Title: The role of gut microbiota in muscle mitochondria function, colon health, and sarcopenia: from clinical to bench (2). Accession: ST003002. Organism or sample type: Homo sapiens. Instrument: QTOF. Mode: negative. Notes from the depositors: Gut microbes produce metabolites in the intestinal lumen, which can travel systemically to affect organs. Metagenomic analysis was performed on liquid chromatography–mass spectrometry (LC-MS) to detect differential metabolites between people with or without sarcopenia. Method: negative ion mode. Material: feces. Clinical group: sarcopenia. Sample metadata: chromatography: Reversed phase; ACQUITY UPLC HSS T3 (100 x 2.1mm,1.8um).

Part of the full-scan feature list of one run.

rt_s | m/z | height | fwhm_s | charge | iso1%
669 | 581.222 | 4.2e2 | 8 | - | -
669 | 114.989 | 3.5e2 | 29 | - | -
670 | 113.926 | 5.2e2 | 17 | - | -
670 | 174.966 | 3.6e2 | 6 | - | -
670 | 520.908 | 9.7e2 | 180 | - | -
670 | 469.911 | 3.0e2 | 9 | - | -
671 | 417.295 | 4.6e2 | 2 | - | -
672 | 515.310 | 3.4e2 | 2 | - | -
673 | 391.260 | 1.4e3 | 3 | 1 | 22
673 | 455.209 | 7.6e2 | 2 | - | -
673 | 555.133 | 7.1e2 | 2 | - | -
674 | 415.305 | 2.7e2 | 2 | - | -
675 | 153.868 | 5.2e2 | 8 | - | -
675 | 155.865 | 4.4e2 | 4 | - | -
678 | 305.248 | 1.1e3 | 4 | - | -
678 | 190.944 | 2.5e2 | 2 | - | -
681 | 146.966 | 4.0e2 | 18 | - | -
681 | 480.240 | 5.9e2 | 6 | - | -
682 | 650.865 | 5.1e2 | 166 | - | -
682 | 519.403 | 5.7e2 | 4 | - | -
683 | 325.183 | 1.0e3 | 11 | - | -
683 | 465.299 | 1.0e3 | 5 | - | -
683 | 502.225 | 8.8e2 | 4 | - | -
683 | 402.300 | 5.1e2 | 2 | - | -
683 | 591.461 | 3.7e2 | 6 | - | -
684 | 612.893 | 4.2e2 | 121 | - | -
685 | 249.963 | 4.8e2 | 83 | - | -
686 | 443.311 | 1.1e3 | 8 | - | -
686 | 431.311 | 4.6e2 | 3 | - | -
688 | 339.199 | 5.1e2 | 11 | - | -
690 | 983.989 | 3.4e2 | 27 | - | -
690 | 153.868 | 3.1e2 | 4 | - | -
690 | 786.837 | 2.9e2 | 12 | - | -
691 | 234.819 | 7.2e2 | 11 | - | -
691 | 113.989 | 1.7e3 | 156 | - | -
692 | 331.263 | 3.5e2 | 3 | - | -
692 | 469.911 | 3.2e2 | 8 | - | -
692 | 628.871 | 2.4e2 | 3 | - | -
694 | 528.240 | 1.4e3 | 9 | 1 | 42
694 | 355.157 | 8.4e2 | 3 | - | -
694 | 428.316 | 7.3e2 | 4 | - | -
694 | 97.932 | 3.5e2 | 5 | - | -
694 | 132.900 | 1.6e3 | 7 | - | -
694 | 258.864 | 4.0e2 | 8 | - | -
695 | 529.866 | 6.0e2 | 139 | - | -
695 | 138.890 | 3.6e2 | 5 | - | -
695 | 84.938 | 3.2e2 | 4 | - | -
695 | 255.232 | 1.7e3 | 6 | - | -
696 | 311.168 | 2.7e2 | 5 | - | -
696 | 114.990 | 4.4e2 | 15 | - | -
697 | 61.989 | 1.2e3 | 23 | - | -
697 | 325.183 | 3.0e2 | 5 | - | -
697 | 955.966 | 2.3e2 | 3 | - | -
697 | 363.941 | 9.8e2 | 123 | - | -
698 | 500.912 | 4.9e2 | 137 | - | -
698 | 299.906 | 2.9e2 | 6 | - | -
699 | 146.966 | 3.2e2 | 2 | - | -
700 | 514.891 | 1.1e3 | 165 | - | -
700 | 162.914 | 3.3e2 | 2 | - | -
700 | 469.911 | 3.0e2 | 6 | - | -
700 | 110.984 | 9.9e2 | 134 | - | -
700 | 458.329 | 5.5e2 | 6 | - | -
700 | 258.863 | 3.5e2 | 13 | - | -
700 | 138.890 | 3.3e2 | 2 | - | -
701 | 204.970 | 5.4e2 | 135 | - | -
701 | 174.967 | 3.7e2 | 28 | - | -
701 | 317.224 | 3.2e2 | 6 | - | -
703 | 118.927 | 1.2e3 | 5 | - | -
703 | 97.931 | 5.9e2 | 13 | - | -
703 | 190.944 | 3.3e2 | 7 | - | -
703 | 311.168 | 5.8e2 | 4 | - | -
703 | 481.097 | 5.8e2 | 2 | - | -
703 | 340.866 | 5.6e2 | 11 | - | -
703 | 217.853 | 5.2e2 | 4 | - | -
703 | 785.332 | 4.4e2 | 2 | - | -
703 | 84.938 | 4.4e2 | 11 | - | -
703 | 199.851 | 4.3e2 | 3 | - | -
703 | 339.200 | 3.7e2 | 4 | - | -
704 | 156.944 | 9.3e2 | 12 | - | -
704 | 563.099 | 7.7e2 | 4 | 1 | 35
704 | 325.183 | 5.3e2 | 5 | - | -
704 | 485.279 | 3.5e2 | 3 | - | -
704 | 463.179 | 2.8e2 | 2 | - | -
705 | 79.958 | 4.4e2 | 23 | - | -
709 | 101.925 | 3.5e2 | 10 | - | -
710 | 563.100 | 5.1e2 | 2 | - | -
710 | 268.953 | 9.1e2 | 119 | - | -
710 | 160.939 | 6.8e2 | 14 | - | -
710 | 457.223 | 4.1e2 | 2 | - | -
710 | 786.838 | 3.2e2 | 24 | - | -
711 | 243.916 | 3.2e2 | 6 | - | -
711 | 393.276 | 1.0e3 | 3 | - | -
711 | 174.967 | 4.6e2 | 22 | - | -
711 | 114.990 | 3.5e2 | 7 | - | -
711 | 469.911 | 2.5e2 | 4 | - | -
713 | 226.978 | 8.3e2 | 84 | - | -
715 | 307.263 | 5.4e2 | 5 | - | -
715 | 60.988 | 5.7e2 | 139 | - | -
715 | 634.888 | 5.6e2 | 159 | - | -
718 | 114.989 | 4.5e2 | 4 | - | -
